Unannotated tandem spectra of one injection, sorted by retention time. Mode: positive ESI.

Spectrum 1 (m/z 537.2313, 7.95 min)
INTENSE (over 20%)	95.0892 / 123.0878 / 124.1101 / 133.0663 / 133.0846 / 147.1158 / 156.0787 / 161.0534 / 163.1083 / 174.1267 / 175.1051 / 179.1098 / 181.1229 / 182.8932 / 184.8866 / 188.0730 / 204.1373 / 213.0099 / 232.1333 / 237.1297 / 255.1753 / 285.8177 / 322.2180 / 369.2043 / 395.9343 / 417.2830 / 501.6819 / 534.3377

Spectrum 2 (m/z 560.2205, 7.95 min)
INTENSE (over 20%)	179.0675 / 181.1193 / 197.0781 / 236.1254 / 446.2478 / 448.2631 / 449.2657 / 558.3716
MODERATE (5 to 20%)	133.0654 / 140.8780 / 151.0755 / 153.0846 / 188.1085 / 193.0817 / 207.0624 / 208.1315 / 209.1411 / 216.0943 / 239.0892 / 276.1165 / 334.1266 / 336.1435 / 388.2614 / 391.1988 / 447.2546 / 451.2310 / 502.3154 / 503.3219

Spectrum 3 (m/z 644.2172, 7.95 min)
INTENSE (over 20%)	121.0133 / 137.0052 / 234.1495 / 244.1325 / 246.1511 / 280.1513 / 281.1497 / 360.1456 / 362.1657 / 472.2727 / 477.3187 / 534.2961 / 584.3939 / 642.4207
MODERATE (5 to 20%)	172.1156 / 177.0885 / 189.1315 / 197.8313 / 216.1353 / 228.1328 / 262.1443 / 298.1622 / 403.2569 / 473.2794 / 474.2840 / 532.2827 / 586.4025 / 587.4119

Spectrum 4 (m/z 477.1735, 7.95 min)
INTENSE (over 20%)	153.0546 / 365.1925 / 366.1968
MODERATE (5 to 20%)	96.0582 / 116.0547 / 118.0464 / 125.0675 / 171.0656 / 172.1247 / 174.1167 / 179.0752 / 193.0491 / 197.8201 / 235.0565 / 249.1798 / 253.0604 / 254.0733 / 304.1686 / 305.1695 / 337.1564 / 342.3326 / 367.2014 / 388.3711 / 418.2960 / 422.2496 / 474.1164 / 475.2438 / 475.3127

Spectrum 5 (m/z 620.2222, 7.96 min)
INTENSE (over 20%)	122.1006 / 128.1061 / 163.0244 / 184.8769 / 186.1184 / 188.0976 / 197.1377 / 204.1430 / 244.1287 / 249.1358 / 257.2332 / 311.3014 / 330.2450 / 345.1813 / 368.2051 / 408.0488 / 410.3154 / 447.4601 / 466.2878 / 479.2787 / 537.3830 / 553.3948 / 571.3245 / 603.5786 / 613.3481 / 617.3669 / 617.4579 / 618.4246

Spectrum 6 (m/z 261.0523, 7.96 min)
INTENSE (over 20%)	142.9858 / 179.0619 / 218.0912 / 231.1488 / 246.1198
MODERATE (5 to 20%)	248.1316

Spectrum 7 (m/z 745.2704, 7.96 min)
INTENSE (over 20%)	122.1006 / 172.0555 / 251.1788 / 278.1411 / 290.1510 / 292.1445 / 295.1640 / 326.0988 / 374.1946 / 379.2277 / 380.2246 / 385.1927 / 418.0436 / 443.3019 / 477.3144 / 491.3403 / 492.3510 / 551.3807 / 573.3555 / 608.4536 / 613.3401 / 617.2878 / 663.5026 / 664.4871 / 664.9523 / 685.4780 / 686.4719 / 687.4769

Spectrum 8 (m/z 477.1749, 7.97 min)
INTENSE (over 20%)	153.0544 / 365.1916 / 366.1994
MODERATE (5 to 20%)	107.0481 / 125.0586 / 154.0589 / 171.0691 / 172.0685 / 253.0665 / 254.0598 / 304.1549 / 365.1419 / 438.8042 / 475.3221
FAINT (up to 5%)	108.0191 / 153.0870 / 155.0565 / 172.1129 / 173.0672 / 175.1113 / 203.0609 / 311.2134 / 323.1832 / 365.2929 / 373.9096 / 400.2944 / 474.3739 / 474.5062

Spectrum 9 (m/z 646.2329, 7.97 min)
INTENSE (over 20%)	147.0787 / 171.1146 / 189.1269 / 205.0830 / 216.1378 / 217.1230 / 218.1484 / 223.0959 / 234.1479 / 235.1328 / 242.1152 / 244.1318 / 262.1430 / 280.1516 / 281.1390 / 298.1678 / 302.1354 / 305.1717 / 414.2570 / 474.2807 / 526.3931 / 534.3054 / 584.3866 / 585.4029 / 586.4052 / 587.4080 / 642.9132 / 644.4091

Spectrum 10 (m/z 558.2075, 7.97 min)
INTENSE (over 20%)	181.1237 / 184.8895 / 206.1154 / 208.1324 / 236.1292 / 334.1235 / 388.2439 / 446.2538 / 447.2562 / 448.2668 / 498.3630 / 500.3687
MODERATE (5 to 20%)	97.0281 / 133.1075 / 147.0771 / 162.1290 / 163.1108 / 179.0750 / 188.1148 / 190.1248 / 235.1632 / 254.1416 / 255.1370 / 290.1316 / 305.1672 / 336.1393 / 501.3683 / 502.2748

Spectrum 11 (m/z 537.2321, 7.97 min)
INTENSE (over 20%)	117.0602 / 118.9108 / 124.1144 / 130.0643 / 135.0434 / 135.1155 / 153.0599 / 162.8059 / 179.1017 / 184.8905 / 197.1348 / 209.1496 / 254.1413 / 277.2124 / 284.1142 / 320.1384 / 336.7909 / 369.2053 / 376.7706 / 388.4219 / 400.2466 / 475.6688 / 477.3023 / 478.2986 / 479.2523 / 534.3205 / 534.5236 / 535.3476

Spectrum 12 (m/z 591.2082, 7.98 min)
INTENSE (over 20%)	170.1212 / 184.8903 / 233.0742 / 241.0813 / 253.8797 / 260.1300 / 283.1321 / 309.3238 / 310.2977 / 310.3222 / 320.8510 / 335.9185 / 361.2001 / 373.3133 / 385.2004 / 412.5073 / 461.2433 / 461.3017 / 479.2563 / 480.2588 / 525.3126 / 535.3040 / 545.3709 / 555.3652 / 572.3046 / 588.3930 / 589.3896 / 589.4227

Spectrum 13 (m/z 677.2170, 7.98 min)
INTENSE (over 20%)	157.0274 / 172.0946 / 181.1076 / 189.0896 / 212.0407 / 291.0941 / 394.2765 / 501.2360 / 505.2797 / 506.2847 / 508.2824 / 522.2881 / 565.2874 / 617.4000 / 618.4053 / 645.6483 / 675.3873 / 675.4564
MODERATE (5 to 20%)	154.0514 / 155.1427 / 158.9587 / 179.0724 / 193.0816 / 238.1791 / 365.1788 / 565.3790 / 642.9254 / 673.4368

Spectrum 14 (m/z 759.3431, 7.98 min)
INTENSE (over 20%)	97.9989 / 101.9650 / 184.8955 / 197.9796 / 217.1020 / 223.0956 / 226.2189 / 230.9975 / 240.1397 / 423.1954 / 474.1985 / 477.3043 / 517.3132 / 535.3295 / 536.3252 / 588.3576 / 588.3949 / 598.9052 / 627.3763 / 647.4446 / 648.3903 / 648.4412 / 694.4591 / 700.4589 / 701.4417 / 703.4109 / 703.4471 / 757.5115

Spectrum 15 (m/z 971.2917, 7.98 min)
INTENSE (over 20%)	517.3540 / 857.4568 / 859.4642 / 869.5281 / 896.4940 / 897.5149 / 898.5085 / 939.5875
MODERATE (5 to 20%)	158.9713 / 220.1800 / 302.1724 / 329.1318 / 413.2166 / 419.3262 / 443.2556 / 591.3823 / 680.3391 / 755.0942 / 841.4289 / 857.4432 / 858.4323 / 860.4553 / 870.4902 / 870.5303 / 899.5114 / 940.5807 / 953.5475 / 959.0598

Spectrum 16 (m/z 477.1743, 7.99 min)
INTENSE (over 20%)	125.0615 / 153.0536 / 171.0641 / 365.1909
MODERATE (5 to 20%)	97.0625 / 116.0495 / 117.0539 / 132.9355 / 135.0419 / 136.8442 / 154.0573 / 170.0461 / 172.0623 / 173.0753 / 176.0467 / 247.0858 / 305.1760 / 306.1866 / 323.1836 / 366.1193 / 366.1951 / 367.1999 / 368.2741 / 375.6554 / 417.2964 / 421.2240 / 474.3315 / 477.1812

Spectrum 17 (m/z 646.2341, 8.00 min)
INTENSE (over 20%)	153.0075 / 189.1301 / 205.0867 / 207.1400 / 216.1380 / 217.1318 / 223.0951 / 232.1353 / 235.1343 / 244.1279 / 260.1285 / 262.1400 / 278.1313 / 280.1549 / 284.1510 / 298.1639 / 302.1363 / 396.2714 / 414.2557 / 474.2810 / 475.2902 / 576.3769 / 585.4008 / 586.4014 / 587.4111 / 590.3995 / 642.9260 / 644.4133

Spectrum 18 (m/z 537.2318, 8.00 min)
INTENSE (over 20%)	129.9896 / 132.9745 / 150.0562 / 173.0973 / 181.0837 / 184.8934 / 190.1148 / 197.0847 / 200.8635 / 205.1881 / 218.1208 / 280.0232 / 284.3256 / 284.8060 / 285.8482 / 292.1855 / 318.8012 / 369.2142 / 370.2169 / 383.0827 / 395.3368 / 489.3264 / 492.3734 / 496.3250 / 513.6147 / 515.2126 / 535.3754 / 537.2317

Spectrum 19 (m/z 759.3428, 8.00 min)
INTENSE (over 20%)	111.1149 / 131.0788 / 189.0871 / 210.0777 / 215.1475 / 217.0903 / 218.1091 / 225.1099 / 243.9361 / 244.1164 / 288.1680 / 326.9405 / 365.1754 / 399.0972 / 407.2294 / 423.1927 / 460.0388 / 477.3263 / 535.3152 / 536.3458 / 647.4509 / 648.4356 / 680.6254 / 693.4795 / 718.8011 / 728.5024 / 755.1935 / 757.5040

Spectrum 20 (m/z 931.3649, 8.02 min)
INTENSE (over 20%)	477.3184 / 478.3206
MODERATE (5 to 20%)	153.0540 / 171.0644 / 365.1898 / 417.2920 / 479.3269
FAINT (up to 5%)	135.0448 / 154.0592 / 366.1959

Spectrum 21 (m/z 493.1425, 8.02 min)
INTENSE (over 20%)	126.0668 / 127.0363 / 134.0924 / 172.1054 / 176.0996 / 182.8827 / 184.8922 / 231.9578 / 237.1149 / 266.7917 / 297.0915 / 298.2385 / 318.7908 / 331.1322 / 333.1562 / 333.2943 / 357.1434 / 371.2404 / 414.7789 / 431.2749 / 444.4724 / 452.1969 / 480.2210 / 490.3531 / 491.2968 / 491.3409 / 491.4159
MODERATE (5 to 20%)	167.8680

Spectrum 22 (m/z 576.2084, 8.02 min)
INTENSE (over 20%)	107.0802 / 120.9007 / 121.1000 / 122.0959 / 123.0946 / 144.0805 / 170.0203 / 184.8826 / 186.8552 / 218.0798 / 302.1764 / 325.2982 / 331.0598 / 365.0921 / 370.0985 / 371.1619 / 399.4514 / 417.2145 / 438.3716 / 477.3250 / 477.5424 / 535.8025 / 539.4528 / 546.1903 / 550.6507 / 558.4872 / 573.3203 / 574.4424

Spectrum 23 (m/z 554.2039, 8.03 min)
INTENSE (over 20%)	145.1048 / 162.1281 / 163.1143 / 184.9123 / 189.0928 / 190.1220 / 197.0765 / 208.1256 / 225.0444 / 234.1098 / 236.1217 / 252.1169 / 254.1225 / 299.3564 / 335.2483 / 386.2343 / 390.2291 / 391.2768 / 392.2789 / 393.2899 / 417.2877 / 443.3007 / 523.5498 / 548.1922 / 550.6249 / 551.3184 / 551.6286 / 552.6486

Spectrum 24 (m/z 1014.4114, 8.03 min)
INTENSE (over 20%)	477.3176 / 560.3917 / 561.3937
MODERATE (5 to 20%)	161.0587 / 175.0368 / 226.9559 / 236.1325 / 303.1604 / 362.9384 / 388.2399 / 401.9334 / 417.2979 / 448.2718 / 468.8620 / 479.3227 / 480.3278 / 498.3534 / 500.3621 / 558.3688 / 559.3754 / 562.3985 / 563.3563 / 932.7171
FAINT (up to 5%)	197.0801 / 254.1363 / 255.1439 / 329.2516 / 574.3787

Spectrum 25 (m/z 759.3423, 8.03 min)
INTENSE (over 20%)	123.0946 / 158.9666 / 242.8464 / 247.0797 / 251.0845 / 268.9611 / 277.1234 / 284.8197 / 298.1421 / 305.1869 / 360.8445 / 361.2689 / 368.2209 / 423.1903 / 475.2444 / 479.3317 / 492.1750 / 535.3231 / 541.2524 / 589.3862 / 606.3747 / 647.4460 / 648.4603 / 661.2888 / 699.5151 / 727.5041 / 757.4509 / 757.5151

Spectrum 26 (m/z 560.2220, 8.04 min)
INTENSE (over 20%)	107.0447 / 151.0755 / 163.1125 / 180.0781 / 180.1396 / 181.1192 / 190.1227 / 191.1077 / 197.0749 / 208.1349 / 209.1119 / 216.0996 / 236.1255 / 254.1371 / 274.1000 / 276.1220 / 305.1893 / 336.1395 / 388.2483 / 389.2439 / 390.2524 / 448.2639 / 498.3624 / 500.3725 / 501.3839 / 503.3262 / 557.3791 / 558.3702

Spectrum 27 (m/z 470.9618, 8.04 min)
INTENSE (over 20%)	116.0534 / 153.0550 / 172.1152 / 362.2269
MODERATE (5 to 20%)	107.0480 / 108.0896 / 121.0342 / 125.0607 / 129.8943 / 130.0690 / 132.9723 / 135.0435 / 136.1118 / 171.0468 / 173.1221 / 174.1039 / 192.1068 / 210.0691 / 210.9527 / 220.0681 / 232.9530 / 242.0963 / 255.9773 / 281.1768 / 286.0281 / 438.3047 / 469.3316 / 469.3732

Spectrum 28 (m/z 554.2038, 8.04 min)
INTENSE (over 20%)	386.2281 / 391.2794 / 392.2851 / 551.6243
MODERATE (5 to 20%)	107.9634 / 133.0802 / 144.0757 / 158.9639 / 177.1178 / 190.1201 / 195.1227 / 208.1373 / 209.1211 / 211.1233 / 252.1211 / 273.1749 / 297.3383 / 303.1423 / 349.2127 / 369.2870 / 381.3318 / 391.3505 / 396.4576 / 398.1198 / 446.2425 / 509.2354 / 550.7438 / 552.3780

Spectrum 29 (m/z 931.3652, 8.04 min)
INTENSE (over 20%)	477.3161 / 478.3193
MODERATE (5 to 20%)	106.9504 / 153.0574 / 171.0662 / 172.0766 / 172.1131 / 226.9497 / 243.7310 / 305.1693 / 362.9350 / 365.1967 / 367.2093 / 373.3753 / 380.9627 / 417.2979 / 474.3474 / 475.2138 / 475.3917 / 477.0856 / 477.5552 / 479.3178 / 502.8332 / 504.2847 / 537.3992 / 538.3909 / 696.4335 / 928.4605

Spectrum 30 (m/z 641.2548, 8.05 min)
INTENSE (over 20%)	137.0065 / 153.0006 / 153.0540 / 214.1260 / 232.1881 / 283.2617 / 284.2647 / 305.1780 / 317.1775 / 335.1898 / 381.2697 / 391.3091 / 470.2925 / 477.3156 / 478.3177
MODERATE (5 to 20%)	97.0008 / 121.0158 / 154.0532 / 175.0736 / 200.1111 / 224.1316 / 278.1370 / 302.2107 / 365.1907 / 388.2488 / 473.3760 / 576.3696 / 581.4171

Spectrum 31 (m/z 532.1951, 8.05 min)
INTENSE (over 20%)	102.0294 / 102.9826 / 126.0668 / 133.0847 / 136.1118 / 164.1089 / 177.0463 / 177.1152 / 184.8933 / 217.1696 / 226.9562 / 232.1426 / 246.1669 / 275.2248 / 287.1587 / 310.1754 / 377.2157 / 378.9802 / 400.2671 / 425.3146 / 459.2964 / 464.3648 / 482.2684 / 527.3726 / 529.3558 / 529.4059 / 530.3784 / 530.4210

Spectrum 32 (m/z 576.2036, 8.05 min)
INTENSE (over 20%)	147.1135 / 184.0742 / 185.8878 / 209.8153 / 224.9487 / 240.9673 / 309.2682 / 324.3260 / 357.1420 / 371.1596 / 373.1484 / 389.1837 / 437.0639 / 444.3841 / 471.3127 / 477.3201 / 505.2505 / 509.2804 / 532.3525 / 540.3866 / 545.2972 / 555.6918 / 573.4248 / 573.9825 / 574.3973 / 574.4089 / 574.4278 / 574.4752

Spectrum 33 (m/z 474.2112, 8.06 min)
INTENSE (over 20%)	107.0595 / 116.0511 / 117.0518 / 135.0435 / 136.0909 / 153.0546 / 171.0667 / 172.0713 / 172.1137 / 173.1132 / 184.8905 / 202.1659 / 226.0156 / 250.0983 / 253.0641 / 362.2200 / 362.2311 / 363.2385 / 365.1966 / 417.3159 / 430.3574 / 434.0980 / 472.3291
MODERATE (5 to 20%)	152.9173 / 175.9384 / 347.6597 / 355.0612 / 472.3848

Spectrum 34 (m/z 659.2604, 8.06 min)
INTENSE (over 20%)	139.1246 / 223.1447 / 223.1820 / 234.1086 / 260.1271 / 269.1465 / 274.1045 / 291.1308 / 306.1996 / 333.1392 / 335.1957 / 353.2016 / 357.2610 / 375.2016 / 417.2651 / 418.2773 / 435.2007 / 443.3231 / 466.3407 / 487.3254 / 546.3247 / 547.3376 / 577.4575 / 578.4584 / 599.4366 / 600.4375
MODERATE (5 to 20%)	194.0787 / 463.2870

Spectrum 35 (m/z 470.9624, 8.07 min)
INTENSE (over 20%)	116.0531 / 172.1142 / 362.2262
MODERATE (5 to 20%)	117.0556 / 125.0579 / 128.1378 / 129.9873 / 134.9996 / 136.1102 / 137.1168 / 140.8828 / 150.0850 / 155.1602 / 173.1224 / 184.8935 / 190.0435 / 192.1896 / 232.1001 / 237.1699 / 269.0131 / 286.0131 / 286.0400 / 356.0332 / 360.2128 / 363.2232 / 368.3390 / 391.3343 / 469.3755

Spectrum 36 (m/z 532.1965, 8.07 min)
INTENSE (over 20%)	107.9655 / 123.1188 / 131.1767 / 133.0916 / 135.1013 / 149.1069 / 151.9712 / 158.9664 / 161.8096 / 163.0194 / 164.1063 / 203.1207 / 209.0865 / 226.9351 / 284.3259 / 290.1749 / 329.2418 / 337.9208 / 377.2154 / 460.4145 / 481.2497 / 529.4131 / 530.3475 / 530.4163 / 530.4713

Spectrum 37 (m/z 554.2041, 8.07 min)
INTENSE (over 20%)	139.0720 / 151.0036 / 154.9619 / 161.1368 / 189.0910 / 190.1285 / 236.1331 / 302.2211 / 331.1557 / 336.0940 / 337.0323 / 344.1174 / 385.1733 / 390.9092 / 391.0902 / 391.2778 / 392.2890 / 442.1757 / 443.2807 / 473.3369 / 510.3408 / 511.3799 / 541.3122 / 550.6190 / 551.3405 / 551.6266 / 552.3568 / 552.6275

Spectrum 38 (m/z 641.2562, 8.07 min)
INTENSE (over 20%)	118.9977 / 121.0109 / 133.0710 / 137.0099 / 138.0163 / 153.0601 / 189.0351 / 190.9280 / 205.1225 / 255.2136 / 260.1441 / 283.2583 / 284.2672 / 301.2082 / 311.2928 / 317.1858 / 330.1837 / 331.1646 / 335.3428 / 404.9713 / 413.2640 / 417.2955 / 477.3192 / 488.3232 / 527.3085 / 532.3524 / 584.3974 / 639.4091

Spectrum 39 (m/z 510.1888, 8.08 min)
INTENSE (over 20%)	120.0639 / 121.1042 / 122.0956 / 123.1000 / 150.0928 / 172.1174 / 184.8905 / 185.0827 / 185.8715 / 189.9173 / 221.0641 / 247.0826 / 251.0591 / 261.1264 / 272.1626 / 290.7855 / 305.1449 / 371.1594 / 413.2618 / 414.2477 / 426.7893 / 455.2956 / 471.1139 / 499.3580 / 507.2768 / 507.3603 / 508.5859

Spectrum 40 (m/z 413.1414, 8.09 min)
INTENSE (over 20%)	171.0034 / 189.0133 / 301.1398 / 302.1465
MODERATE (5 to 20%)	103.0431 / 104.9673 / 116.9700 / 137.1308 / 155.0264 / 167.0103 / 170.1292 / 172.9968 / 190.0128 / 195.0031 / 195.0504 / 196.0718 / 206.0071 / 207.0311 / 209.0664 / 213.1088 / 228.9604 / 246.9700 / 277.0636 / 280.9999 / 303.1838 / 304.8044 / 314.2830 / 343.1250

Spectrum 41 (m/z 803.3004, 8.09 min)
INTENSE (over 20%)	413.2663 / 414.2689
MODERATE (5 to 20%)	301.1404
FAINT (up to 5%)	189.0154 / 302.1415 / 415.2693

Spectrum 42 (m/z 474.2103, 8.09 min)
INTENSE (over 20%)	116.0521 / 132.0055 / 172.1158 / 248.0935 / 250.0964 / 286.0347 / 305.1258 / 362.2294 / 472.3270
MODERATE (5 to 20%)	96.9792 / 117.0561 / 117.8758 / 121.0057 / 128.1423 / 133.9817 / 155.0090 / 171.0624 / 173.1181 / 204.0977 / 260.0565 / 301.9790 / 325.8116 / 346.2992 / 360.2179 / 363.2346 / 413.2655 / 426.2797 / 459.3006

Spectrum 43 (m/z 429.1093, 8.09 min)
INTENSE (over 20%)	102.9664 / 135.1152 / 143.0812 / 149.1336 / 158.9740 / 229.0990 / 243.0696 / 260.2523 / 311.2947 / 315.1480 / 427.0361 / 427.3323
MODERATE (5 to 20%)	96.9165 / 427.4187

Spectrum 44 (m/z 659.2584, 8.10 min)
INTENSE (over 20%)	139.1260 / 184.8901 / 223.1439 / 228.1366 / 246.1485 / 269.1486 / 271.0671 / 274.1411 / 292.1554 / 292.9446 / 293.1523 / 314.1454 / 335.2717 / 354.2090 / 374.1542 / 381.2741 / 426.2581 / 427.2693 / 466.3328 / 486.2796 / 486.3768 / 538.3920 / 547.3220 / 577.4546 / 598.4058 / 599.4150 / 599.4487 / 600.4415

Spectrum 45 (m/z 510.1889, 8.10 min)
INTENSE (over 20%)	107.9965 / 119.0607 / 122.0948 / 123.0923 / 135.1152 / 172.1181 / 226.8992 / 265.1653 / 271.1851 / 290.1377 / 315.1480 / 316.7981 / 318.2187 / 371.1749 / 373.1676 / 413.2610 / 414.2437 / 441.2262 / 508.3343
MODERATE (5 to 20%)	124.0902 / 200.8630 / 255.1500 / 408.7893 / 417.2305 / 505.3131 / 508.0145 / 508.2253 / 508.3260

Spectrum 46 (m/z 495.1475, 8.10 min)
INTENSE (over 20%)	108.0805 / 118.9760 / 130.0191 / 158.9589 / 163.0754 / 165.1866 / 168.9760 / 184.8960 / 187.0320 / 226.0665 / 251.0623 / 252.8725 / 253.0751 / 282.2725 / 301.1426 / 318.7906 / 325.8546 / 380.7063 / 380.8073 / 413.2722 / 414.2516 / 423.1952 / 427.2829 / 475.2918 / 478.9567 / 486.8510 / 490.4983 / 493.3162

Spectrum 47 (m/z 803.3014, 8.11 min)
INTENSE (over 20%)	413.2666 / 414.2693
MODERATE (5 to 20%)	301.1405
FAINT (up to 5%)	171.0041 / 189.0160 / 302.1436 / 415.2683

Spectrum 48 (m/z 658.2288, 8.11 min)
INTENSE (over 20%)	145.0589 / 147.0797 / 173.1339 / 216.0936 / 219.1385 / 228.1388 / 229.1306 / 233.1504 / 246.1478 / 247.1302 / 256.1327 / 274.1425 / 275.1430 / 292.1536 / 293.1533 / 310.1651 / 311.1681 / 314.1370 / 374.1548 / 426.2624 / 442.2970 / 486.2795 / 487.2866 / 538.3936 / 546.3093 / 547.3078 / 598.4092 / 599.4131

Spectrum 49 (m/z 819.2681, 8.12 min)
INTENSE (over 20%)	106.9525 / 108.0792 / 129.9737 / 134.0992 / 157.1349 / 158.9584 / 161.0131 / 174.0165 / 226.9550 / 227.9616 / 345.9843 / 362.9198 / 371.1557 / 391.1689 / 410.4286 / 413.2620 / 427.3240 / 429.1793 / 429.2416 / 430.2422 / 431.2302 / 435.1186 / 444.9211 / 459.3603 / 534.3150 / 665.6046 / 799.4753 / 816.0790

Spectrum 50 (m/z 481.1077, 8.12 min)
INTENSE (over 20%)	149.0340 / 166.0754 / 171.0088 / 172.0687 / 178.0221 / 186.9884 / 189.0188 / 231.0945 / 248.2478 / 295.9602 / 301.1435 / 302.1312 / 311.1119 / 328.8037 / 365.1906 / 366.2001 / 368.2053 / 382.2417 / 397.3258 / 403.1390 / 413.2663 / 414.2510 / 414.2623 / 414.2779 / 415.2773 / 422.3807 / 478.3209 / 479.4358

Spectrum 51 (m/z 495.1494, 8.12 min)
INTENSE (over 20%)	107.9861 / 108.0875 / 108.1059 / 123.9395 / 130.0009 / 136.0021 / 158.9613 / 171.0619 / 175.1131 / 224.9696 / 226.9531 / 252.9833 / 286.2050 / 300.7421 / 333.1813 / 388.1713 / 391.2752 / 405.7126 / 426.8098 / 452.4166 / 468.1465 / 472.4410 / 484.9863 / 493.2718 / 493.3586
MODERATE (5 to 20%)	232.2092 / 493.2996
FAINT (up to 5%)	141.8838

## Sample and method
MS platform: maXis
This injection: material: natural product library compound MLS001158986; run type: standard; method: Bruker maXis qTOF, positive ESI, C18 reversed phase LC-MS/MS
Study: NIH Natural Products Library
